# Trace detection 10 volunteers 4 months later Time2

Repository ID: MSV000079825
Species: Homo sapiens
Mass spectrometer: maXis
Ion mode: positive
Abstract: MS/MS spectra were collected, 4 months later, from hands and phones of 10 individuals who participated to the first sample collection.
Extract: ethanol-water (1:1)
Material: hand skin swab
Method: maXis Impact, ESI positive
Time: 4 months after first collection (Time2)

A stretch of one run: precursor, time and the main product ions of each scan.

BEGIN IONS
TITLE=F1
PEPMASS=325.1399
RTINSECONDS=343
95.0857 15
125.0586 21
129.0561 15
142.9383 22
152.0711 15
175.1117 19
232.1181 16
249.2013 15
261.0996 15
279.1962 15
303.2936 18
310.2498 15
318.0063 14
325.1384 100
END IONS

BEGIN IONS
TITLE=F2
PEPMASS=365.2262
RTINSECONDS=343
133.1097 16
167.0632 16
191.0471 17
207.1031 23
225.1458 17
282.1637 16
285.1368 16
290.1458 17
320.2935 33
325.1424 54
326.1829 31
352.7095 16
356.6864 16
365.2299 100
END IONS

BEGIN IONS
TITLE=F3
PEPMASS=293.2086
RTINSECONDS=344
81.0712 19
95.0422 18
98.0999 22
151.0739 18
151.1087 42
154.1174 18
155.0305 20
167.0349 21
167.1455 19
178.1269 18
259.2345 19
260.0972 19
291.1875 19
293.2098 100
END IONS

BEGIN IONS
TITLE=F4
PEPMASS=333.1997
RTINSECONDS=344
105.0715 13
109.1019 16
149.0569 12
155.1123 11
170.1955 10
179.1058 11
196.1841 11
227.0610 11
253.2134 39
273.1833 13
292.2276 12
294.2076 13
313.2930 11
333.2017 100
END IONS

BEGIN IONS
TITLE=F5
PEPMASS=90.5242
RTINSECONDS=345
79.0164 100
81.5175 54
88.0234 51
88.0854 18
90.5248 18
END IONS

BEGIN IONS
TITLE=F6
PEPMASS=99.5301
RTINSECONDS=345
82.0111 86
86.9998 83
88.0237 97
96.9951 82
97.0167 100
END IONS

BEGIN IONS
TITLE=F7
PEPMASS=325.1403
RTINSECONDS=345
142.9388 69
146.1031 32
157.0117 27
187.0954 30
209.0840 31
223.1225 31
264.1603 31
269.1488 27
277.1182 31
285.1804 29
285.2766 28
295.6806 45
306.2279 27
325.1399 100
END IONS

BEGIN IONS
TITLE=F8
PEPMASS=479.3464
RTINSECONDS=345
142.0540 15
229.0867 18
239.1228 15
250.7273 16
251.1623 15
296.2937 100
301.1781 16
308.2947 31
417.2345 20
424.2532 16
476.3047 19
476.7953 43
477.2834 28
479.3485 32
END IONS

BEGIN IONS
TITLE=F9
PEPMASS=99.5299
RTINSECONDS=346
83.0506 100
88.0199 36
97.0048 88
END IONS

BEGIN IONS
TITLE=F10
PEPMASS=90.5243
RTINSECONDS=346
79.0171 100
88.0221 64
88.8659 10
END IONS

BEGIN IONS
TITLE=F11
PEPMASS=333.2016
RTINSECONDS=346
163.1121 21
198.9587 18
205.8416 21
232.1146 21
253.2137 70
254.2212 23
259.2500 18
291.6966 21
292.1726 21
304.1692 21
313.2220 19
315.1834 24
327.7252 19
333.2032 100
END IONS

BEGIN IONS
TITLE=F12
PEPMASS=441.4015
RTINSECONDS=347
166.0816 8
181.0738 10
209.0520 15
211.1033 9
230.0875 11
254.1407 10
267.2320 9
269.0701 9
322.3092 100
323.3111 29
356.1471 12
369.2202 9
439.2724 12
441.4047 69
END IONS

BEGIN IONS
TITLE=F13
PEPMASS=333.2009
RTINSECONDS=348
109.0644 12
110.1040 13
150.1286 13
181.0820 12
230.8613 11
248.1059 12
253.2087 19
254.2279 11
256.2214 11
275.1735 11
297.1300 11
304.1418 11
309.1919 12
333.2019 100
END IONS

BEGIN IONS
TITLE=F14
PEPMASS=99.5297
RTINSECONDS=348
79.0182 56
88.0070 37
88.0210 100
97.0284 45
END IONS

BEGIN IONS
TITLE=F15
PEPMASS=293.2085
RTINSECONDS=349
119.0888 32
123.0833 30
151.1068 23
159.0783 21
177.0712 21
183.1232 21
195.1956 24
247.1413 21
271.1376 23
275.2021 39
276.2178 23
277.2251 21
291.2688 23
293.2074 100
END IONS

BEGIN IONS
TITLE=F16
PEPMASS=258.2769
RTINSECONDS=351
163.0591 8
192.9528 8
193.0966 5
205.1004 7
211.1527 6
211.2076 6
217.1053 5
221.1857 5
228.1661 6
240.2713 13
241.2698 4
256.0529 7
256.2982 4
258.2785 100
END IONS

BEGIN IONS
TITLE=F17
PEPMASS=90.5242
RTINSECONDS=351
76.0184 35
79.0168 80
79.0766 13
88.0198 100
END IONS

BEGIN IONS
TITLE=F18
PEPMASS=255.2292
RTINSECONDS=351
85.1002 97
97.0717 52
109.0998 75
123.1188 78
135.1149 72
139.1538 51
210.9619 51
213.0948 58
219.2087 69
226.1174 57
233.1191 54
237.2177 100
238.2314 57
255.2270 81
END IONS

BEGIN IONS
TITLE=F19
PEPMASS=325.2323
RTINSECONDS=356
97.1071 7
154.9410 6
155.1765 6
209.1211 6
225.1274 10
229.1075 11
231.0395 7
292.1795 7
306.1230 8
309.2685 6
314.1314 7
323.1834 7
323.3206 10
325.2356 100
END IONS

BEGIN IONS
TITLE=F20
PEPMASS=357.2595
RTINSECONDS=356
97.0989 7
107.0695 12
149.0914 8
241.0838 8
263.2379 7
270.2434 9
290.1080 8
296.2993 18
297.1674 7
297.2963 9
338.6706 7
355.2514 11
355.2802 9
357.2614 100
END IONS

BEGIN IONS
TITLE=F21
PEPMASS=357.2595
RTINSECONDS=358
89.0575 9
107.0701 10
153.0913 9
177.1322 10
183.0855 11
263.2344 9
298.3595 9
335.1387 10
335.1642 11
336.1559 9
339.2427 9
347.1770 9
347.2104 10
357.2615 100
END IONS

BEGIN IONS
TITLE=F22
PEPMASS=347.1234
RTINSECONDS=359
91.0558 9
180.1674 9
201.0729 9
207.2120 12
213.1730 12
253.2167 11
267.2322 15
274.1973 10
282.2773 9
305.1493 12
323.3235 10
325.2265 9
327.1877 15
347.1281 100
END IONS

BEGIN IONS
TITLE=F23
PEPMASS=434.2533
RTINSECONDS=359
109.1018 2
121.0627 4
175.1143 3
244.1345 2
287.1642 2
321.1404 2
331.2226 3
337.2753 2
369.1673 3
375.1991 3
391.1908 4
409.7410 3
419.2139 3
434.2564 100
END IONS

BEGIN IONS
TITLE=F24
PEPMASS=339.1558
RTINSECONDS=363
125.0918 11
142.9362 22
151.1079 11
163.1198 11
183.1715 15
195.1217 14
228.1296 11
259.2181 11
275.1799 13
296.2897 14
317.1830 12
321.2473 12
337.1048 13
339.1570 100
END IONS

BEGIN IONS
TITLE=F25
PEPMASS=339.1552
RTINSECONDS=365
125.0940 9
135.1170 11
139.9953 12
142.9369 17
160.9462 12
199.1441 16
275.2036 11
276.2043 10
280.2010 10
297.2498 10
321.3151 10
322.2505 13
325.6822 13
339.1562 100
END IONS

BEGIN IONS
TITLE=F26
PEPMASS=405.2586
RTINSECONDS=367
149.1377 3
180.1192 3
204.0924 2
283.2612 27
284.2639 10
294.1349 2
303.1326 3
328.2302 3
355.0717 3
367.2653 2
402.3611 3
403.3611 9
403.7323 3
405.2599 100
END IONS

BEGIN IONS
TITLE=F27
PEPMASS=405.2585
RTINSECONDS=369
142.9519 6
201.1432 7
211.0626 6
233.1468 6
283.2627 29
284.2663 19
293.1261 6
345.2437 6
357.6826 6
358.2341 6
395.2750 7
403.2304 10
403.3689 15
405.2612 100
END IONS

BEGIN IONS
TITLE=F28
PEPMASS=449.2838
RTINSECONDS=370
95.1011 9
97.1067 8
197.2248 9
212.1076 8
220.9780 7
264.1631 8
319.1744 9
331.2474 8
333.1990 14
401.1725 13
413.1960 9
419.1790 14
431.3134 11
449.2873 100
END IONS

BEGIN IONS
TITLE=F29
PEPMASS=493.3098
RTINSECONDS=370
164.0718 7
184.0776 7
302.1005 7
314.6960 7
315.1551 7
328.1613 8
331.1025 7
381.1975 7
402.2575 7
423.2447 7
447.2791 12
490.5934 8
490.9638 7
493.3120 100
END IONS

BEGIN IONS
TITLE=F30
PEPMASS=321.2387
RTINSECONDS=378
127.0694 13
137.0928 26
151.1102 15
189.1533 13
221.1052 18
245.0709 14
246.0814 15
255.1391 13
263.2427 17
281.2435 15
303.1530 20
307.1406 14
319.2111 21
321.2409 100
END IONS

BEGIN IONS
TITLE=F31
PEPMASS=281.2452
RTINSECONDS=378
95.0838 85
105.0744 35
111.1155 49
123.1251 41
125.1319 60
165.1595 46
169.1622 53
213.1145 34
225.1900 54
229.1767 46
245.2247 40
263.2335 100
264.2362 45
281.2423 81
END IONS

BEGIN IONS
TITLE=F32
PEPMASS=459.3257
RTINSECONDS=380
97.0637 6
98.9868 7
111.1149 7
121.0997 6
133.0866 6
166.0895 7
188.1113 7
198.1372 6
251.0834 6
377.2757 7
377.3182 10
395.1857 8
457.2213 21
459.3299 100
END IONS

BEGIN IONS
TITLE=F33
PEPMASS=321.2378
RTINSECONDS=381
99.1156 11
109.1038 17
127.1099 12
177.1267 14
182.9184 12
209.0378 14
259.0932 13
272.1182 15
279.1925 13
281.2447 15
298.0705 13
301.2054 15
303.2279 15
321.2399 100
END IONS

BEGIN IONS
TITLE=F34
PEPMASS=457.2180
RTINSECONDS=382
115.0810 3
142.9400 5
188.1018 3
232.1267 3
239.1900 3
289.2101 3
313.6833 3
337.1923 3
377.2607 7
377.3253 4
437.2410 3
440.2313 3
455.3342 21
457.2198 100
END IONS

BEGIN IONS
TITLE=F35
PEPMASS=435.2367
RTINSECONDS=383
89.0799 5
98.9847 5
145.1229 4
171.1076 4
289.1391 4
341.0956 4
342.2065 4
351.1852 4
355.2806 100
356.2864 27
397.3030 4
433.2263 4
433.3005 5
435.2364 22
END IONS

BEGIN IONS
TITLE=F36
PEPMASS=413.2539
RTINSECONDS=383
89.0595 14
101.0687 12
133.0863 19
141.1608 22
151.0961 55
152.0964 18
169.0209 14
275.0673 13
301.1448 14
333.2983 100
333.3527 13
334.3068 18
384.6985 16
413.2570 16
END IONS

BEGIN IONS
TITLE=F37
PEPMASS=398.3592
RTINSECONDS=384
97.1047 4
125.1251 4
179.0974 4
199.1153 4
295.1841 4
309.2768 100
310.2805 34
336.7211 4
337.2070 4
348.1635 4
353.8684 4
357.2985 4
388.1767 4
398.3623 56
END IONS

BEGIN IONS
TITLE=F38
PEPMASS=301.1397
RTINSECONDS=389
111.0435 18
124.1164 17
157.0688 16
185.1430 16
193.2012 15
199.1665 17
211.1521 17
227.1955 18
231.0515 16
247.2522 22
265.0728 15
265.2478 15
269.1549 18
301.1420 100
END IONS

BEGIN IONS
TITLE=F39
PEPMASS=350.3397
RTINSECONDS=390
135.1145 6
197.1720 7
201.0390 7
206.1247 6
215.0134 7
270.1423 8
279.0897 7
291.1670 6
300.7051 7
305.1701 8
314.9083 8
321.3134 11
331.1936 7
350.3427 100
END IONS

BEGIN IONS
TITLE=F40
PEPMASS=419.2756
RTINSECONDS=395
87.0424 5
150.1090 5
173.1052 5
200.0101 5
293.1417 6
303.2399 6
312.3050 5
326.2140 5
353.1653 8
391.7457 5
409.2090 5
417.2924 6
417.3749 7
419.2752 100
END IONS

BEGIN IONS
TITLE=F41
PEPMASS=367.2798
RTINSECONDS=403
173.1316 7
177.1111 7
205.0433 6
215.1741 6
221.1265 6
324.3302 20
326.1534 6
327.6899 6
339.1880 6
343.1986 6
349.2310 6
351.2497 7
365.2667 17
367.2840 100
END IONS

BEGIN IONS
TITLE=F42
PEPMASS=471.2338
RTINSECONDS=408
89.0556 4
135.0453 2
142.9418 3
143.1067 3
190.1155 4
195.1325 3
215.1279 2
259.2022 2
303.2192 3
391.2764 3
391.3383 3
392.3429 3
464.3214 4
471.2354 100
END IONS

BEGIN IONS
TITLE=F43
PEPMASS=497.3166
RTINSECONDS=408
141.0878 5
255.2093 5
297.2649 4
307.2979 5
413.2943 5
413.3245 6
414.1315 5
414.3270 12
435.2271 5
451.3040 6
481.2757 5
495.2928 14
495.3317 8
497.3178 100
END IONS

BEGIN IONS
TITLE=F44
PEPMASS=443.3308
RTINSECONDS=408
144.0749 3
169.1014 2
188.1063 7
189.1070 4
211.1148 3
271.2064 3
351.7197 3
352.7055 3
389.6922 3
421.2278 3
425.3278 4
437.2253 3
440.2363 3
443.3341 100
END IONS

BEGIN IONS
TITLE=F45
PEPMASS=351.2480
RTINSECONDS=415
164.0825 38
207.0146 37
233.0593 41
236.2146 46
251.1659 42
291.2728 39
300.1674 44
306.2354 41
309.1994 38
335.2923 40
336.3353 39
349.1822 100
349.2616 41
349.2894 41
END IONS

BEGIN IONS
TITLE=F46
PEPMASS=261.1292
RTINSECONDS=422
95.0895 9
121.1018 11
152.0807 12
158.0957 11
180.9534 5
222.1869 10
240.1732 8
261.1322 100
END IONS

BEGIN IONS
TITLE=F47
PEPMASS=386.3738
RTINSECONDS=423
91.0520 15
92.0631 7
125.0940 7
153.0911 7
213.0478 8
245.0773 7
294.3191 19
295.3126 10
317.2057 8
345.2251 8
350.3395 7
357.7240 7
366.7121 9
386.3792 100
END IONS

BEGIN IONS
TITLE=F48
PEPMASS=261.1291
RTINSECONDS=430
197.8878 5
201.1008 6
203.0472 6
240.1607 11
242.2130 4
261.1295 100
END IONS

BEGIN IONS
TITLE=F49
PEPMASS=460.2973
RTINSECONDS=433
153.0889 7
188.1015 8
231.1308 7
238.1115 7
313.2685 8
371.0858 7
383.3155 64
398.2529 8
400.2452 7
416.7607 8
417.3183 8
456.2436 7
458.3528 15
460.3018 100
END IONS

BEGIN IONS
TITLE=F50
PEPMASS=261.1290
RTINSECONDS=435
83.0889 12
95.0916 9
107.9657 10
157.0493 7
222.1784 10
229.0869 4
261.1293 100
END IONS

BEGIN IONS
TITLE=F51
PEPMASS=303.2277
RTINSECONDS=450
89.0611 7
101.0927 10
149.1374 7
247.1220 7
248.1054 5
259.1249 8
260.1607 9
283.2538 8
299.1913 11
300.6872 4
300.8667 5
301.1464 7
301.2034 6
303.2298 100
END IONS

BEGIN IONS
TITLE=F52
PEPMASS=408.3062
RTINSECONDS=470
81.0171 14
94.0241 19
164.1007 21
178.1210 28
195.1231 13
221.1742 100
222.1775 14
250.1783 60
251.1831 21
266.1729 43
362.3009 16
406.2746 14
406.2906 14
408.3010 21
END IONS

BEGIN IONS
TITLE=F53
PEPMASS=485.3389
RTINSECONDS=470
89.0579 42
109.1038 29
133.0839 39
144.0749 49
188.1002 30
210.1215 25
213.1113 29
231.1201 33
232.1266 58
313.2737 43
411.3083 29
469.3526 32
483.3741 29
485.3439 100
END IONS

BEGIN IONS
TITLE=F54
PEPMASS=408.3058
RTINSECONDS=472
95.0312 13
125.1006 12
178.1177 14
221.1745 100
250.1783 54
251.1792 14
315.1516 12
331.2982 12
347.7627 12
358.3022 14
360.3262 24
362.3385 12
376.3134 18
406.3324 37
END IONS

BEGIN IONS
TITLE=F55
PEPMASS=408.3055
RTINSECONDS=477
81.0173 27
136.0735 25
178.1244 18
220.1616 25
221.1725 100
222.1772 28
250.1777 78
266.1752 37
338.3489 17
357.2311 19
360.3211 32
363.3065 17
376.3288 18
406.3275 82
END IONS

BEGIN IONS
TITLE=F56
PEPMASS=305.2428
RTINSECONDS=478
212.2324 6
233.2958 12
261.1315 6
289.1396 3
302.1285 4
303.2018 4
305.2401 100
END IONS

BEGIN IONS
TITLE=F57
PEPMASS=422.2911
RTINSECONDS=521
125.1321 10
131.0763 11
158.9615 9
216.9205 9
218.1064 12
221.1502 11
222.1042 9
226.9470 12
315.2972 10
376.3259 8
389.7438 8
393.3551 10
395.3589 9
422.2937 100
END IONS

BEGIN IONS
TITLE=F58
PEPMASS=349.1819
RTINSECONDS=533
95.0816 6
137.1300 5
149.1277 4
164.1507 4
175.1507 6
195.1702 4
304.2488 4
308.2715 4
308.9533 3
321.3147 3
331.2870 5
346.9872 3
347.1466 6
349.1835 100
END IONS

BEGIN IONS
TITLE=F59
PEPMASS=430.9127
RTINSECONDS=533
90.9735 48
97.1047 14
133.1001 15
140.9221 17
158.9601 28
208.1062 15
215.1676 13
226.9514 100
257.1009 16
294.9382 14
319.1458 16
360.3185 22
361.3289 15
429.2914 33
END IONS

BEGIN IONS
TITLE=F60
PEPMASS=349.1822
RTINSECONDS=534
125.1271 3
128.1011 5
136.1133 1
139.1086 4
151.1565 5
165.1567 7
175.1084 3
243.2793 4
304.3041 3
308.8831 4
347.3169 1
349.1817 100
END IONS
